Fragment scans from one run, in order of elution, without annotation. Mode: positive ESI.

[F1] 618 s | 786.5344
strong (>30%): 124.0887
medium (5-30%): 123.0960 125.0836 495.2622 496.2677 551.3297 552.3318 607.3907 608.3876 663.4557
weak (<5%): 439.2127 440.2064 609.3983 664.4612

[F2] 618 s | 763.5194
strong (>30%): 101.0753 195.0031
medium (5-30%): 98.0761 102.0765 551.3222 566.5228
weak (<5%): 100.1152 102.1303 176.9980 195.9993 197.0012 198.9586 341.1570 565.5171 607.3978 664.3054 760.5306 761.5005

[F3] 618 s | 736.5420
strong (>30%): 195.0041
medium (5-30%): 97.1098 110.1106 123.1177 192.0360 196.0066 197.0075 285.2150 299.2528 465.2612 495.2588 539.5018 551.3245 551.4859 565.5189 566.5049 663.4548 664.4635

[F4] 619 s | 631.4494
strong (>30%): 563.4606 564.4598
medium (5-30%): 139.0791 249.0368 251.1273 261.1001 281.1306 285.2352 286.2464 299.0644 307.2211 315.0831 345.9702 415.9828 563.3820 565.4659 622.0220 623.0204

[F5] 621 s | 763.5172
strong (>30%): 101.0750 195.0029
medium (5-30%): 102.1334 198.9737 341.3046 563.4579 566.5208
weak (<5%): 98.0746 102.0796 117.0754 124.0914 163.0030 196.0076 299.2511 495.2614 567.5256 759.5215 760.5325

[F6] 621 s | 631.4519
strong (>30%): 563.4642
medium (5-30%): 113.0997 184.9557 197.0810 285.2436 563.3604 564.4688 622.0395 623.0308 629.4655
weak (<5%): 101.0717 155.0460 207.0376 239.0906 385.1745 456.0078 461.2507 492.3782

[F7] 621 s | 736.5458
strong (>30%): 195.0042
medium (5-30%): 96.0919 196.0054 197.0056 495.2603 539.4888 551.4993 565.5197 566.5143
weak (<5%): 176.9903 203.0598 313.2737 341.3081 352.2224 530.3970 538.4923 551.3391 564.4640

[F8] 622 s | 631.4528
strong (>30%): 563.4621 564.4626
medium (5-30%): 109.1056 155.1097 163.0739 176.1124 179.1086 187.0272 200.9623 209.1196 212.0979 295.1309 299.0648 299.1111 301.2116 621.9771 629.4525 629.4883

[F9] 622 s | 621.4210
strong (>30%): 455.9844 475.9930 477.9864 540.0068 558.0173
medium (5-30%): 251.1287 269.9381 331.9540 351.9581 353.9549 371.9644 393.9654 413.9743 415.9694 416.9630 457.9829 540.9968 563.4594

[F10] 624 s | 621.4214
strong (>30%): 540.0090
medium (5-30%): 104.9938 165.1335 191.0766 393.9649 413.9809 457.9885 475.9845 477.9805 539.9397 541.0126 557.9916 558.0256 563.4674 564.4645 618.4669 618.5116 619.4196

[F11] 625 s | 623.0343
strong (>30%): 477.9867 540.0054 558.0170 623.0314
medium (5-30%): 291.9341 292.9195 331.9529 333.9542 353.9569 393.9648 394.9760 413.9803 415.9698 455.9783 475.9919 478.9944 541.0139 563.4742

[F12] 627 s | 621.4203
strong (>30%): 477.9886 540.0048 558.0209
medium (5-30%): 125.9937 331.9530 351.9693 393.9672 413.9785 415.9762 455.9828 475.9982 541.0034 559.5131 560.5156 563.4628 617.5159 618.4608 618.5005

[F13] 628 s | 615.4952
strong (>30%): 615.4962
medium (5-30%): 363.2109 559.5157 613.4818
weak (<5%): 177.1277 205.0905 223.0919 229.0584 297.0349 338.1852 364.0221 375.3603 392.3002 499.4000 559.4565 560.4674 560.5316 587.4777

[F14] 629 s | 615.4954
strong (>30%): 613.4791 615.4926
medium (5-30%): 181.0828 363.2126 559.5115 560.5040
weak (<5%): 115.0775 166.0974 197.0776 259.1205 268.0516 289.1352 299.0659 321.1303 328.1746 364.2216 399.3077 455.3823

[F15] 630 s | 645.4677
strong (>30%): 577.4797 578.4871
medium (5-30%): 135.1196 159.1144 171.0497 181.0927 187.0304 237.1063 249.1516 263.1287 317.1852 383.1752 486.3720 523.4613 541.3844 572.4061 578.4180 579.4973

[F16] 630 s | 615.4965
strong (>30%): 613.4760 615.4996
medium (5-30%): 137.0600 181.0835 363.2024 455.3869
weak (<5%): 117.9632 135.1192 188.0981 361.1606 371.1442 556.4115

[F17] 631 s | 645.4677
strong (>30%): 577.4804 578.4814
medium (5-30%): 95.0917 109.1051 275.1619 577.4003 579.4813 645.4618
weak (<5%): 123.0516 161.1020 197.0836 283.0932 287.1864 315.2354 345.1954 391.2523 571.3929 629.4544

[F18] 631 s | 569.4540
strong (>30%): 569.4547
medium (5-30%): 317.1647
weak (<5%): 110.0873 121.0670 181.0826 195.1015 209.0904 255.0538 281.1584 283.3025 311.3009 312.2878 318.1564 325.1641 340.0282 387.1720 391.2216 567.4559

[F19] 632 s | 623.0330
strong (>30%): 540.0058 623.0315
medium (5-30%): 235.0969 245.9384 268.9867 269.9471 278.1923 331.9503 351.9576 391.9754 393.9738 413.9777 415.9669 455.9896 475.9618 475.9987 477.9936 558.0325

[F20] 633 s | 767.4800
strong (>30%): 198.9742 767.4842
medium (5-30%): 176.9950 198.9430 216.9857 313.2704 489.2546 551.5007 552.5054
weak (<5%): 197.0775 299.2583 329.2428 337.1765 397.1724 407.2057 475.2402 563.4608 579.5262

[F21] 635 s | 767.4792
strong (>30%): 198.9737 767.4798
medium (5-30%): 101.0747 107.0914 173.1587 176.9828 210.9966 216.9531 216.9821 239.2323 244.0037 267.0994 285.2281 313.2688 321.1715 489.2512 551.4914 552.4989

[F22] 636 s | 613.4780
strong (>30%): 613.4818
medium (5-30%): 121.0591 137.0598 181.0872 211.0957 223.0927 226.1197 235.1362 267.1306 313.2702
weak (<5%): 125.0212 293.1496 299.2546 309.1321 323.1030 455.3900 467.1865 585.4548

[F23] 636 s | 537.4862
strong (>30%): 282.2779
medium (5-30%): 137.1346 223.0865 223.1243 256.2617 281.2930 283.2804 299.3038 311.2924 363.7799
weak (<5%): 109.1055 177.1148 263.2027 283.2532 318.7953 408.7799 426.8207 453.7820

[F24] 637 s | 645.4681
strong (>30%): 577.4808 578.4861
medium (5-30%): 579.4913
weak (<5%): 172.0993 218.2163 230.1165 243.1808 287.1962 287.2240 300.2523 304.9740 313.2790 321.1906 364.1774 643.6088

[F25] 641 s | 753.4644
strong (>30%): 198.9745 753.4695
medium (5-30%): 195.0032 216.9901 301.2090 313.2739 475.2383 497.2286 537.4918 538.4979 565.5092 579.5441
weak (<5%): 123.1184 137.1360 299.2646 401.1920 483.2173 566.5222

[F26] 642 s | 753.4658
strong (>30%): 198.9747 753.4576
medium (5-30%): 176.9946 195.0011 216.9864 537.4865 538.4792 565.5181
weak (<5%): 199.9784 299.2561 313.2414 395.1933 461.2259 475.2442 497.1915 539.5046 566.5208 580.5517

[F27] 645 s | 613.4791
strong (>30%): 613.4783
weak (<5%): 109.0239 163.0829 165.1573 191.1077 201.0263 209.0746 211.0811 283.2636 284.9887 286.2274 299.2641 313.2758 314.2884 375.0444 457.3349 528.3785 554.3899

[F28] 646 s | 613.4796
strong (>30%): 613.4791
weak (<5%): 223.1326 229.0205 266.0746 282.2805 299.2624 310.1690 310.3115 313.2704 341.1502 351.1864 362.2828 375.2225 451.2058 456.3874 553.0702 585.4591 586.4359

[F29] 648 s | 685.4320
strong (>30%): 685.4404
medium (5-30%): 132.9945 566.5179
weak (<5%): 120.9686 123.0365 138.0661 184.8791 191.1044 197.0801 263.1976 277.1488 295.1556 307.1324 313.1063 361.1710 367.1221 379.2426 578.4886

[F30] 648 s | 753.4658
strong (>30%): 198.9754 753.4635
medium (5-30%): 109.1035 216.9849 301.2106 475.2496 537.4793 538.4919 565.5165
weak (<5%): 199.9743 200.9822 267.2744 299.2510 408.2208 423.1946 483.2080 511.2458 577.4784

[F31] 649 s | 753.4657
strong (>30%): 198.9750 753.4686
medium (5-30%): 216.9848 497.2229 537.4864
weak (<5%): 176.9911 199.9597 199.9782 205.0426 293.1286 299.2516 301.2104 423.1818 489.2670 497.1804 538.4842 565.5233 566.5219

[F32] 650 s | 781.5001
strong (>30%): 198.9743 781.4910
medium (5-30%): 158.9642 199.9733 216.9813 287.2271 327.1034 475.2288 565.4882 565.5250 566.5208
weak (<5%): 186.9364 197.0530 226.9471 337.1320 437.2121 522.3211 591.5084

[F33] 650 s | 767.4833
strong (>30%): 198.9739 767.4802
medium (5-30%): 214.9500 216.9886 313.2643 551.5016 579.5319
weak (<5%): 95.0930 101.0706 235.1247 341.3042 415.2149 438.2178 457.2514 465.2081 465.2453 552.5073 750.4621

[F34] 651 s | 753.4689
strong (>30%): 198.9743 753.4637
medium (5-30%): 216.9821 251.1194 301.2082 475.2378 497.2154 537.4816 538.4895
weak (<5%): 109.1046 176.9905 239.2344 313.2681 425.2077 476.2287 489.2568 511.2443 565.5071

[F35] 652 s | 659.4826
strong (>30%): 591.4962 592.5009
medium (5-30%): 336.1967 537.4930 591.4371 593.5067
weak (<5%): 120.9673 195.0993 205.0119 209.0421 286.2442 315.2283 319.1315 323.1644 538.4794 539.4882 559.4593 560.4756

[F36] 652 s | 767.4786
strong (>30%): 198.9746
medium (5-30%): 122.0782 216.9810 299.2566 302.9717 313.2647 491.2565 551.5088
weak (<5%): 101.0721 199.9743 351.1445 403.2115 414.1556 437.2102 438.1562 552.5095 590.4992 615.4901

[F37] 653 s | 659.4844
strong (>30%): 591.4963
medium (5-30%): 209.0754 319.1839 409.2133 439.1961 537.4915 538.4855 559.4650 592.4972 593.4834
weak (<5%): 120.9690 155.0378 157.1026 202.1030 293.1315 361.1071 591.3979 657.4897

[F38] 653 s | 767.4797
strong (>30%): 198.9742 767.4782
medium (5-30%): 177.9948 199.9819 216.9857 219.0543 313.2782 415.2218 461.2498 484.2225 489.2587 511.2316 523.2382 537.4549 551.5049
weak (<5%): 198.9286 367.1727 749.4791

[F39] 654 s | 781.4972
strong (>30%): 198.9735 781.5020
medium (5-30%): 199.9762 209.0816 214.9490 216.9859 497.2451 517.2816 565.5292
weak (<5%): 95.0902 200.9772 226.9523 313.2777 329.2367 341.3088 512.2361 539.2795 566.5040

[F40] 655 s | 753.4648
strong (>30%): 198.9743 753.4681
medium (5-30%): 199.9744 216.9852 301.2192 475.2419 497.2255 537.4884
weak (<5%): 287.1929 299.2547 437.2056 489.2599 538.4948 565.5193 566.5160 679.4278 680.4347 693.4391

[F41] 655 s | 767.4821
strong (>30%): 198.9738 767.4774
medium (5-30%): 194.9987 216.9828 437.2133 511.2430 551.5079
weak (<5%): 138.1263 199.9725 208.9833 217.9883 221.1162 301.2060 327.2957 425.0360 461.2188 489.2528 580.5373

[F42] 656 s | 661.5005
strong (>30%): 661.5013
medium (5-30%): 591.4944 592.5013
weak (<5%): 223.0937 237.1194 308.1541 329.1617 391.2376 409.1733 409.2157 410.2285 495.2755 538.4974 545.4114 593.4999 633.4792 659.5149 659.6209

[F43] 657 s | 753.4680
strong (>30%): 198.9746 753.4663
medium (5-30%): 199.9804 216.9842 301.2112 475.2471 489.2538 497.2224 537.4838 538.4807
weak (<5%): 176.9895 216.9576 235.1288 287.1914 299.2525 415.2144 511.2363 565.5192

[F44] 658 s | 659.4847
strong (>30%): 591.4985 592.4995
medium (5-30%): 559.4701 593.4954
weak (<5%): 120.9693 173.1355 221.0614 305.2115 331.2660 383.1633 409.2198 517.3920 545.4200 560.4567 591.3141 591.3698 591.4267 604.5035

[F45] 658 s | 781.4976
strong (>30%): 198.9745 781.4939
medium (5-30%): 124.9413 176.9992 199.9798 226.9500 257.1113 497.2391 565.5169 566.5117 615.4901
weak (<5%): 216.9842 225.0430 261.1021 294.1841 299.2566 313.2749 591.5036

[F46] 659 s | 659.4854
strong (>30%): 591.4961 592.5004
medium (5-30%): 299.2592 537.4839 545.4193 593.5016
weak (<5%): 109.1057 112.1252 132.9901 185.0764 319.1824 319.2046 323.1361 349.2587 545.3705 546.4341 559.4592 591.3824

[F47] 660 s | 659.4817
strong (>30%): 591.4932 592.4967
medium (5-30%): 593.4996
weak (<5%): 172.1032 299.2437 299.2607 321.2289 327.2924 537.4843 545.3892 559.4738 591.3724 594.5109

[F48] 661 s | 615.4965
strong (>30%): 615.4905
medium (5-30%): 123.9970 186.2331 307.1852 339.1699 529.3708 560.4348
weak (<5%): 138.0959 163.0716 192.1135 206.1589 299.2604 309.1280 313.1661 355.1673 379.1435 418.2199 613.4591

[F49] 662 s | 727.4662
strong (>30%): 195.0025
medium (5-30%): 198.9710 537.4921 591.4887 592.4984 685.4340 686.4414
weak (<5%): 176.9895 211.2028 225.2153 239.2425 262.8490 313.2649 538.4797 559.4691 593.5040 685.3288 725.4348

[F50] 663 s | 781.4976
strong (>30%): 198.9734 781.5008
medium (5-30%): 198.9447 212.0316 237.1082 253.1038 401.2055 475.2288 489.2467 497.2456 565.5156
weak (<5%): 215.1001 289.8194 301.1306 423.2275 465.1686 539.2558 707.4570

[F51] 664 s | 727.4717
strong (>30%): 195.0026
medium (5-30%): 198.9752 537.4847 538.4968 591.4902 592.4973 685.4355 686.4339 725.4328
weak (<5%): 162.0508 176.9933 216.9866 225.2212 415.2270 483.2226 559.4680 593.4891 651.4164

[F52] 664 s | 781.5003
strong (>30%): 198.9740 781.4960
medium (5-30%): 216.9849 565.5155 566.5209
weak (<5%): 123.0466 124.9406 132.9736 215.9849 216.0598 299.2786 329.2340 338.1754 409.1698 451.2637 459.3481 489.2482 498.2286

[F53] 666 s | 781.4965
strong (>30%): 198.9740 781.5036
medium (5-30%): 216.9869 565.5005 565.5207
weak (<5%): 137.0600 198.9374 199.9738 210.0531 217.9914 245.0447 301.2189 303.1273 307.1078 355.0767 539.2502 591.5014 760.4717

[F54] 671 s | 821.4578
strong (>30%): 198.9774 753.4692 754.4705
medium (5-30%): 123.0482 162.9976 216.9856 235.1363 300.2691 301.2101 302.1824 497.2412 498.2362 577.5039 591.4975 686.4479 689.3549 755.4801 780.4199

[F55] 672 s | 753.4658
strong (>30%): 198.9743 753.4686
medium (5-30%): 216.9856 537.4915
weak (<5%): 176.9930 179.0651 200.9844 239.2361 287.1903 301.2042 423.1915 475.2426 489.2570 497.2259 538.4850 565.5092

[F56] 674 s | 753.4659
strong (>30%): 198.9744 753.4658
medium (5-30%): 109.1070 216.9834 299.2537 497.2217 511.2347 537.4858 565.5162
weak (<5%): 95.0925 142.9511 176.9968 287.2003 423.1853 438.2050 475.2371 483.2073 498.2248

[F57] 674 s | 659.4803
strong (>30%): 591.4991 592.4966
medium (5-30%): 115.0772 125.0997 131.0882 137.0925 157.0975 235.1319 335.2521 356.1369 463.2298 515.3428 537.4753 559.4726 578.4792 593.4907 656.6031 657.4612

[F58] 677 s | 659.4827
strong (>30%): 591.4965 592.4954
medium (5-30%): 111.1214 123.0437 123.0706 155.1083 177.0946 223.0876 223.9262 252.0349 292.9959 318.1651 377.2527 407.2109 537.4827 559.4771 593.5107 657.4080

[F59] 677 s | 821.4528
strong (>30%): 198.9763 753.4623 754.4739
medium (5-30%): 164.9309 184.9773 189.0400 199.9887 216.9821 237.1000 313.2778 413.1847 511.2298 685.4407 753.3350 754.4106 755.4734 805.0340 821.4421

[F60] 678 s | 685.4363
strong (>30%): 685.4361
medium (5-30%): 198.9775 235.1216 239.0883 615.5043
weak (<5%): 137.0477 168.9869 175.0322 188.9995 193.0959 212.9928 265.1043 283.0317 301.0032 334.1747 437.1924 443.2239 574.0651

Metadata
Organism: Bacillus subtilis
Acquired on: maXis
Strain: EA-CB0015
Genotype: morphotype T
Project: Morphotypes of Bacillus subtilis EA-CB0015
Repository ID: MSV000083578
